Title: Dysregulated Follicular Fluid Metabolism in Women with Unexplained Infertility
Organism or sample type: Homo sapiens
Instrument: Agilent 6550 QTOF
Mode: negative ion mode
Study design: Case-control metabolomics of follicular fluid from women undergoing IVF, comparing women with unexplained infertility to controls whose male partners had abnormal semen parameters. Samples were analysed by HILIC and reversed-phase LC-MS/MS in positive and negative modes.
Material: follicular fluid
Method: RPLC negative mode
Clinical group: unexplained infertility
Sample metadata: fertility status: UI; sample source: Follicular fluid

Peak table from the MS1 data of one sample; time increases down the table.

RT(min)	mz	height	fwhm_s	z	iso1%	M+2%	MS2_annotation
1.25	475.1822	2.5e4	14	-	-	-
1.25	353.0023	2.5e4	22	1	8	69
1.25	128.0316	2.2e4	14	-	-	-
1.25	145.0579	2.1e4	22	-	-	-
1.25	615.0768	1.9e4	14	-	-	-
1.25	470.9147	1.9e4	22	-	-	-
1.25	410.9599	1.6e4	18	-	-	-
1.25	557.1193	1.5e4	14	-	-	-
1.25	412.9566	1.5e4	18	-	-	-
1.25	377.0786	1.4e4	21	1	20	-
1.25	673.0345	1.4e4	14	-	-	-
1.25	671.0376	1.3e4	14	-	-	-
1.25	129.0519	1.1e4	18	-	-	-
1.25	217.0254	8.7e3	21	-	-	-
1.32	172.9869	8.6e3	24	-	-	-
1.32	130.0829	7.9e3	18	-	-	-
1.32	164.0672	7.6e3	21	-	-	-
1.42	345.0723	6.8e3	17	-	-	-
1.48	303.0456	2.2e4	27	1	16	31
1.48	463.0803	1.4e4	31	1	26	7
1.48	203.0778	8.9e3	27	-	-	-
1.53	245.0880	1.0e5	27	1	14	-
1.99	242.0745	2.7e4	18	1	10	-
2.31	199.8001	6.6e4	419	-	-	-
2.40	195.8064	1.2e5	419	-	-	-
2.52	197.8034	1.5e5	419	-	-	-
2.62	201.7970	1.4e4	419	-	-	-
2.70	144.8657	1.2e4	149	-	-	-
2.72	193.8105	7.2e3	421	-	-	-
3.18	146.8626	1.0e4	147	-	-	-
3.67	142.0622	9.5e3	57	-	-	-
4.07	434.0383	7.1e3	53	-	-	-
4.12	428.0214	6.8e3	46	-	-	-
4.20	316.1265	3.1e6	22	1	14	2
4.20	633.2627	2.6e5	14	1	27	5
4.20	655.2442	1.9e5	17	1	25	5	C35H38F3N2O5S-
4.20	374.0841	1.3e5	42	1	13	29
4.20	972.3758	2.5e4	14	1	47	14
4.20	288.0946	1.9e4	22	1	16	-
4.20	713.2007	1.8e4	23	1	27	31
4.20	994.3598	1.3e4	14	1	39	13
4.20	707.1836	8.1e3	22	1	29	44
4.20	384.1119	7.5e3	29	-	-	-
4.24	432.0410	1.1e4	53	1	15	-
4.24	426.0246	1.0e4	48	-	-	-
4.46	255.8164	1.4e4	259	-	-	-
4.46	257.8134	1.3e4	263	-	-	-
4.48	447.0844	9.5e3	66	1	27	-
4.50	160.8377	4.2e4	421	-	-	-
4.50	162.8348	4.0e4	421	1	5	34
4.50	219.8403	1.9e4	267	1	11	69
4.60	389.2016	6.4e3	29	1	27	39
4.71	397.1709	1.3e4	27	1	24	40
4.74	353.0411	1.2e4	42	-	-	-
4.76	146.8625	1.1e4	72	-	-	-
4.80	425.2080	8.1e3	35	1	28	-
4.82	144.8657	1.1e4	95	-	-	-
5.19	209.1493	7.0e3	20	1	15	-
5.26	373.2081	1.2e5	28	-	-	-
5.26	383.1467	7.6e4	36	1	19	-
5.26	375.2053	3.7e4	28	-	-	-
5.26	383.2365	3.6e4	28	1	21	5
5.26	349.1947	1.2e4	59	1	24	-
5.31	385.1599	1.3e4	77	1	23	-
5.37	351.2101	7.7e3	50	1	24	-
5.45	337.2321	1.3e5	42	1	20	3
5.45	283.2008	7.7e4	33	1	20	-
5.45	301.2110	5.5e4	33	1	20	-
5.45	467.1726	2.4e4	42	1	22	34
5.45	395.1877	2.3e4	41	1	24	-
5.45	571.2664	1.4e4	58	1	34	-
5.45	819.4402	1.2e4	29	1	56	13
5.45	289.2106	1.1e4	37	1	20	-
5.54	409.2164	2.2e5	42	1	22	4
5.54	319.2216	9.2e4	42	1	22	3
5.54	299.1948	1.1e4	42	1	26	-
5.54	465.1572	7.2e3	45	1	27	-
5.60	407.2003	6.2e4	34	1	22	-
5.60	335.2159	4.1e4	46	1	21	-
5.60	371.1900	3.6e4	26	1	21	-
5.60	317.2048	1.5e4	42	1	21	-
5.60	535.2577	1.5e4	60	1	30	35
5.60	271.2003	1.5e4	45	1	19	-
5.60	381.2192	1.2e4	32	1	26	-
5.60	333.2003	9.6e3	55	-	-	-
5.60	393.1731	8.5e3	42	1	22	-
5.60	287.1950	7.9e3	42	1	24	-
5.60	421.1352	7.9e3	31	1	25	40
5.60	334.2065	7.7e3	42	-	-	-
5.68	374.2131	5.4e4	21	-	-	-
5.68	376.2109	1.5e4	21	1	21	-
5.74	345.1026	8.0e3	34	1	20	-
5.74	309.1641	7.6e3	31	1	23	-
5.80	777.3758	1.4e4	38	1	45	20
5.80	381.0800	7.6e3	34	1	19	-
5.89	531.1409	1.1e4	35	1	30	12
5.89	293.1694	8.8e3	34	1	17	-
5.96	347.2140	7.0e3	37	1	24	-
6.01	639.1249	8.1e3	46	1	37	-
6.08	425.1099	8.8e4	61	1	19	-
